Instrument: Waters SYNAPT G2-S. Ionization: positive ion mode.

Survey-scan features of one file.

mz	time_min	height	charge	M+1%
163.040	0.76	1.1e3	-	-
175.086	0.76	1.1e3	-	-
245.117	0.76	1.1e3	-	-
177.090	0.76	1.1e3	-	-
224.091	0.76	1.0e3	-	-
226.107	0.76	1.0e3	-	-
199.146	0.76	8.7e2	-	-
277.141	0.76	7.9e2	-	-
129.069	0.76	7.8e2	-	-
168.080	0.78	1.9e3	-	-
221.152	0.78	1.9e3	-	-
189.127	0.78	1.9e3	-	-
262.110	0.78	1.9e3	-	-
123.080	0.78	1.8e3	-	-
235.168	0.78	1.8e3	-	-
233.152	0.78	1.8e3	-	-
165.090	0.78	1.8e3	-	-
193.121	0.78	1.8e3	-	-
191.143	0.78	1.7e3	-	-
175.111	0.78	1.7e3	-	-
251.138	0.78	1.7e3	-	-
131.085	0.78	1.7e3	-	-
203.142	0.78	1.7e3	-	-
248.128	0.78	1.7e3	-	-
207.101	0.78	1.6e3	-	-
223.132	0.78	1.6e3	-	-
130.065	0.78	1.6e3	-	-
215.142	0.78	1.6e3	-	-
171.114	0.78	1.6e3	-	-
161.132	0.78	1.5e3	-	-
218.117	0.78	1.5e3	-	-
407.202	0.78	1.5e3	-	-
247.132	0.78	1.5e3	-	-
128.061	0.78	1.5e3	-	-
210.111	0.78	1.5e3	-	-
193.097	0.78	1.4e3	-	-
147.080	0.78	1.4e3	-	-
139.111	0.78	1.4e3	-	-
200.107	0.78	1.4e3	-	-
208.132	0.78	1.4e3	-	-
357.150	0.78	1.4e3	-	-
163.075	0.78	1.3e3	-	-
132.080	0.78	1.3e3	-	-
189.090	0.78	1.3e3	-	-
161.095	0.78	1.2e3	-	-
222.149	0.78	1.2e3	-	-
245.153	0.78	1.2e3	-	-
249.147	0.78	1.2e3	-	-
149.132	0.78	1.2e3	-	-
206.117	0.78	1.2e3	-	-
236.092	0.78	1.1e3	-	-
205.158	0.78	1.1e3	-	-
194.081	0.78	1.1e3	-	-
167.070	0.78	1.0e3	-	-
228.102	0.78	1.0e3	-	-
173.096	0.78	1.0e3	-	-
150.101	0.78	1.0e3	-	-
212.128	0.78	1.0e3	-	-
193.085	0.78	1.0e3	-	-
143.085	0.78	1.0e3	-	-
214.143	0.78	9.8e2	-	-
253.142	0.78	9.7e2	-	-
109.064	0.78	9.3e2	-	-
125.059	0.78	9.1e2	-	-
165.067	0.78	9.1e2	-	-
244.097	0.78	9.0e2	-	-
114.091	0.78	8.9e2	-	-
169.097	0.78	8.9e2	-	-
263.126	0.78	8.7e2	-	-
264.159	0.78	8.4e2	-	-
203.105	0.78	8.1e2	-	-
117.069	0.78	8.0e2	-	-
167.117	0.78	7.9e2	-	-
220.096	0.78	7.8e2	-	-
153.102	0.78	7.5e2	-	-
179.070	0.78	7.2e2	-	-
365.194	0.78	7.2e2	-	-
134.096	0.80	1.9e3	-	-
223.143	0.80	1.5e3	-	-
281.173	0.80	1.4e3	-	-
267.140	0.80	1.4e3	-	-
344.241	0.80	1.2e3	-	-
198.111	0.80	1.1e3	-	-
309.165	0.80	9.8e2	-	-
251.126	0.80	9.4e2	-	-
261.121	0.80	6.8e2	-	-
210.150	0.80	6.4e2	-	-
166.122	0.81	1.7e3	-	-
288.179	0.81	1.5e3	-	-
342.226	0.81	1.4e3	-	-
461.105	0.81	1.3e3	-	-
291.118	0.81	1.3e3	-	-
295.150	0.81	9.9e2	-	-
615.398	0.81	6.1e2	-	-
109.076	0.81	5.1e2	-	-
181.122	0.84	1.7e3	-	-
396.235	0.84	1.2e3	-	-
190.070	0.84	8.8e2	-	-
271.095	0.84	7.7e2	-	-
413.119	0.84	5.9e2	-	-
